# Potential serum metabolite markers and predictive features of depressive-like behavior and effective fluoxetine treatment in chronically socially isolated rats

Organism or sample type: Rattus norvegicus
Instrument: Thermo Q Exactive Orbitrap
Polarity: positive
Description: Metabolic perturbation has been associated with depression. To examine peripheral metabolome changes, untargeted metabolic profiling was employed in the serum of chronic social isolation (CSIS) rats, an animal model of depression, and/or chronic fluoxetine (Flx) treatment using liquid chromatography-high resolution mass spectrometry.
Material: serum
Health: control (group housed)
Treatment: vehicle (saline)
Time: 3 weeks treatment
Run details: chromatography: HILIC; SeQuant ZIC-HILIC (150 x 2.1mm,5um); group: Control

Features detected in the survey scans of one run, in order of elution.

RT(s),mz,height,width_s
1000,109.076,2.2e5,17
1000,125.071,1.8e5,73
1000,124.087,1.7e5,17
1000,219.082,1.5e5,26
1000,337.170,1.5e5,23
1000,128.107,9.4e4,866
1000,274.187,6.7e4,23
1000,79.990,5.2e4,165
1000,152.081,2.5e4,36
1004,302.134,6.8e5,17
1007,209.128,4.8e5,13
1007,221.149,3.2e5,17
1010,179.128,4.4e5,13
1010,357.248,2.8e5,17
1010,130.079,1.2e5,17
1010,178.058,5.2e4,33
1010,83.041,4.0e4,53
1010,128.062,3.7e4,394
1010,75.055,2.6e4,476
1013,104.107,1.5e6,43
1013,191.076,1.3e6,20
1013,293.217,1.3e6,13
1013,169.094,8.5e5,17
1013,112.075,7.3e5,13
1013,131.083,4.2e5,13
1013,154.123,3.9e5,17
1013,101.107,3.9e5,13
1013,102.091,3.6e5,63
1013,347.136,3.4e5,17
1013,104.070,3.3e5,50
1013,359.163,3.2e5,17
1013,227.113,2.9e5,13
1013,60.045,2.7e5,27
1013,79.029,2.5e5,86
1013,247.037,2.4e5,17
1013,136.100,1.7e5,13
1013,111.091,1.5e5,17
1013,258.109,1.5e5,20
1013,188.139,1.3e5,23
1013,74.023,1.0e5,17
